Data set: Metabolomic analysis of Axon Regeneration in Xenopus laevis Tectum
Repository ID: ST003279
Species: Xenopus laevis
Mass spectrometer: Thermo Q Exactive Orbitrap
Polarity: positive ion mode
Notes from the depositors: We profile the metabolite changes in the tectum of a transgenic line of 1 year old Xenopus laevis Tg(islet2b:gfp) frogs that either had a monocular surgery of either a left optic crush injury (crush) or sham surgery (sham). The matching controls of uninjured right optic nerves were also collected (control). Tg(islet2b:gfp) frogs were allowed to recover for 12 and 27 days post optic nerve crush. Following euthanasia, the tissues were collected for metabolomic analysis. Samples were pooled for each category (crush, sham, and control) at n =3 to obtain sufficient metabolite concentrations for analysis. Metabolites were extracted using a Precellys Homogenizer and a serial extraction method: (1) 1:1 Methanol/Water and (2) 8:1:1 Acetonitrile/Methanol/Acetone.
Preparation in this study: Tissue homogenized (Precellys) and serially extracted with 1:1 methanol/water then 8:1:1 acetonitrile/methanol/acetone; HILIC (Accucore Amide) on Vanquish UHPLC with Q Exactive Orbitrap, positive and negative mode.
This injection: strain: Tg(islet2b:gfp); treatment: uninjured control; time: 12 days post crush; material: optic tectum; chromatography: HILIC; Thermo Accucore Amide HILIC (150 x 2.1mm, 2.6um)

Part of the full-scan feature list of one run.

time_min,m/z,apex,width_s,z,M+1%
3.75,126.1275,2.3e5,27,-,-
3.75,883.5292,1.8e5,24,1,30
3.75,478.2913,1.4e5,23,-,-
3.75,236.1499,9.3e4,30,-,-
3.75,128.1432,4.5e4,9,-,-
3.75,113.0709,4.2e4,27,-,-
3.75,178.1069,3.9e4,8,-,-
3.76,808.5816,4.6e5,8,-,-
3.76,454.2912,4.0e5,18,-,-
3.76,482.3224,3.3e5,26,1,27
3.76,452.2756,1.8e5,23,-,-
3.76,644.9086,1.2e5,14,-,-
3.76,378.1968,6.9e4,35,-,-
3.76,460.2079,6.0e4,7,-,-
3.76,466.3278,5.2e4,9,-,-
3.78,426.3563,7.1e4,13,-,-
3.80,572.3692,8.5e4,19,-,-
3.82,152.0562,4.7e5,20,-,-
3.82,269.0871,4.6e5,30,-,-
3.82,155.1174,2.1e5,65,-,-
3.82,546.3535,2.0e5,23,1,31
3.82,571.3570,1.9e5,26,-,-
3.82,550.3848,1.3e5,12,-,-
3.82,837.5439,1.0e5,15,-,-
3.82,455.2947,9.7e4,23,-,-
3.82,76.3803,9.5e4,7,-,-
3.82,71.4886,9.0e4,17,-,-
3.82,522.3737,7.0e4,5,-,-
3.82,76.4360,6.8e4,19,-,-
3.82,703.5726,6.4e4,14,-,-
3.82,251.2039,5.0e4,26,-,-
3.82,138.0910,4.4e4,12,-,-
3.83,580.3591,6.2e4,7,-,-
3.83,89.0979,5.4e4,26,-,-
3.87,83.0562,2.0e5,6,-,-
3.89,570.3536,5.3e5,24,-,-
3.89,146.1171,5.2e5,29,-,-
3.89,184.0727,3.0e5,22,-,-
3.89,521.3416,2.7e5,25,-,-
3.89,508.3379,1.9e5,22,1,28
3.89,836.5404,1.7e5,24,-,-
3.89,78.8261,9.1e4,24,-,-
3.89,571.3469,9.0e4,22,-,-
3.89,628.3805,8.2e4,16,-,-
3.89,548.3691,7.6e4,16,-,-
3.89,270.3146,6.6e4,32,-,-
3.89,362.2525,5.2e4,12,-,-
3.90,492.3066,1.9e5,25,-,-
3.90,518.3217,1.3e5,20,-,-
3.90,76.3803,8.2e4,20,-,-
3.90,608.3826,7.4e4,9,-,-
3.90,83.0859,6.8e4,31,-,-
3.90,226.1278,6.6e4,40,-,-
3.90,225.0713,6.0e4,16,-,-
3.90,83.0746,5.0e4,12,-,-
3.90,160.0964,4.9e4,12,-,-
3.90,186.1483,4.8e4,9,-,-
3.90,150.0909,4.8e4,6,-,-
3.90,224.1849,4.4e4,7,-,-
3.92,165.0505,5.1e4,17,-,-
3.92,112.0505,3.8e4,8,-,-
3.94,733.4617,7.1e4,20,-,-
3.96,732.9605,2.2e5,22,-,-
3.96,508.3742,1.5e5,18,-,-
3.96,478.9733,7.9e4,13,-,-
3.96,499.3464,7.2e4,22,-,-
3.96,309.2454,4.9e4,10,-,-
3.96,172.1327,4.8e4,12,-,-
3.96,166.0858,4.6e4,7,-,-
3.96,150.1273,4.3e4,21,-,-
3.96,457.2927,4.2e4,7,-,-
3.97,468.3069,4.0e5,23,1,25
3.97,83.0562,1.9e5,4,-,-
3.97,168.1224,1.3e5,5,-,-
3.97,152.1066,4.9e4,7,-,-
3.99,81.0463,8.6e4,13,-,-
3.99,989.6527,7.3e4,19,-,-
3.99,542.2863,6.9e4,19,-,-
3.99,462.2235,6.1e4,21,-,-
3.99,494.3412,5.5e4,13,-,-
4.01,508.3240,4.3e5,22,-,-
4.01,523.6682,2.1e5,26,-,-
4.01,508.9929,1.4e5,22,-,-
4.01,78.8819,5.9e4,19,-,-
4.01,509.3778,5.6e4,8,-,-
4.01,496.3569,5.5e4,6,-,-
4.01,113.0709,4.6e4,10,-,-
4.02,538.3433,3.0e5,24,-,-
4.02,552.3747,1.3e5,29,-,-
4.02,103.1249,1.1e5,28,-,-
4.02,799.5006,8.6e4,13,-,-
4.02,650.3933,7.2e4,14,-,-
4.02,81.3278,6.2e4,23,-,-
4.02,767.4844,6.0e4,6,-,-
4.02,104.1345,5.5e4,15,-,-
4.02,110.0713,4.9e4,13,-,-
4.04,493.6485,2.3e5,27,3,72
4.04,143.1175,1.8e5,45,-,-
4.04,98.0966,1.1e5,81,-,-
4.04,812.0123,5.8e4,12,-,-
4.04,251.2037,5.2e4,15,-,-
4.04,118.0650,4.9e4,15,-,-
4.06,516.3045,1.1e5,19,-,-
4.06,384.1767,7.4e4,16,-,-
4.08,88.1124,1.5e5,68,-,-
4.08,538.6774,1.4e5,14,-,-
4.08,81.2720,8.3e4,28,-,-
4.08,83.7179,8.0e4,26,-,-
4.08,86.1637,7.9e4,23,-,-
4.08,167.0632,7.5e4,10,-,-
4.08,220.2053,6.5e4,24,-,-
4.08,83.7736,6.2e4,16,-,-
4.08,86.2195,6.0e4,16,-,-
4.08,91.0554,5.4e4,18,-,-
4.09,167.1174,5.3e5,35,-,-
4.09,71.0245,4.6e5,195,-,-
4.09,508.6584,3.7e5,21,-,-
4.09,322.2397,3.0e5,18,-,-
4.09,597.0448,2.9e5,24,-,-
4.09,164.0912,2.8e5,43,-,-
4.09,524.0024,1.1e5,24,-,-
4.09,88.6096,8.1e4,20,-,-
4.09,198.1118,7.9e4,28,-,-
4.09,422.1924,6.7e4,25,-,-
4.09,142.1223,6.7e4,38,-,-
4.09,88.6653,6.5e4,15,-,-
4.09,345.3099,6.5e4,13,-,-
4.09,564.3569,6.3e4,10,-,-
4.09,478.9733,5.6e4,6,-,-
4.09,790.6040,5.5e4,19,-,-
4.09,153.1381,4.8e4,10,-,-
4.09,93.5013,4.8e4,10,-,-
4.11,843.5270,6.9e4,14,-,-
4.13,86.0240,7.8e4,191,-,-
4.13,213.1519,5.6e4,29,-,-
4.13,128.1067,5.6e4,13,-,-
4.15,808.5814,1.2e5,10,-,-
4.16,247.2089,1.2e5,23,-,-
4.16,135.1139,7.3e4,20,-,-
4.18,865.0388,2.0e5,6,-,-
4.18,83.0566,1.9e5,13,-,-
4.18,202.1756,9.6e4,14,-,-
4.18,140.1066,7.7e4,25,-,-
4.22,574.3121,8.4e4,21,-,-
4.22,85.0400,6.7e4,8,-,-
4.23,168.1225,1.8e5,17,-,-
4.23,151.0960,1.2e5,82,-,-
4.23,90.0552,6.4e4,19,-,-
4.23,117.1022,4.9e4,7,-,-
4.23,86.0604,4.0e4,7,-,-
4.25,268.1381,5.0e4,12,-,-
4.27,843.0256,2.4e5,20,-,-
4.27,995.6128,2.3e5,5,-,-
4.27,641.0709,2.3e5,10,-,-
4.27,974.6025,2.2e5,5,-,-
4.27,580.4063,2.1e5,22,-,-
4.27,130.0972,2.0e5,21,-,-
4.27,597.3789,1.8e5,5,-,-
4.27,295.1278,1.5e5,20,-,-
4.27,790.6040,9.3e4,9,-,-
4.27,315.2631,9.2e4,23,-,-
4.27,953.0906,7.9e4,8,-,-
4.27,204.1859,7.7e4,13,-,-
4.27,747.6066,7.4e4,16,-,-
4.27,206.1745,6.8e4,10,-,-
4.29,626.3957,2.9e5,17,-,-
4.29,546.2806,1.6e5,20,-,-
4.29,255.1623,7.1e4,27,-,-
4.29,573.2997,6.9e4,17,-,-
4.29,615.3384,5.5e4,12,-,-
4.29,140.1430,5.3e4,8,-,-
4.30,252.1879,4.8e4,8,-,-
4.30,326.2526,4.0e4,6,-,-
4.32,136.0753,5.7e4,8,-,-
4.34,124.0759,5.4e4,9,-,-
4.36,620.3906,8.4e4,12,-,-
4.36,718.5721,5.6e4,10,-,-
4.36,117.1022,5.4e4,13,-,-
4.37,625.7268,4.9e5,22,3,98
4.37,141.1018,4.8e5,32,-,-
4.37,155.0867,4.4e5,18,-,-
4.37,655.0776,3.7e5,6,3,87
4.37,951.5864,3.4e5,9,2,95
4.37,973.5994,3.4e5,7,2,108
4.37,135.0146,2.8e5,7,-,-
4.37,182.1283,2.8e5,24,-,-
4.37,296.2090,2.7e5,15,-,-
4.37,183.1123,2.7e5,21,-,-
4.37,388.2527,2.4e5,7,-,-
4.37,412.2080,2.3e5,9,-,-
4.37,684.4285,2.2e5,8,3,77
4.37,572.2965,2.2e5,21,-,-
4.37,669.7528,2.0e5,14,3,83
4.37,524.2964,1.9e5,24,1,32
4.37,224.1750,1.8e5,23,-,-
4.37,165.0250,1.7e5,8,-,-
4.37,193.1330,1.7e5,60,-,-
4.37,996.1140,1.7e5,6,-,-
4.37,170.1282,1.7e5,28,-,-
4.37,195.0983,1.6e5,21,-,-
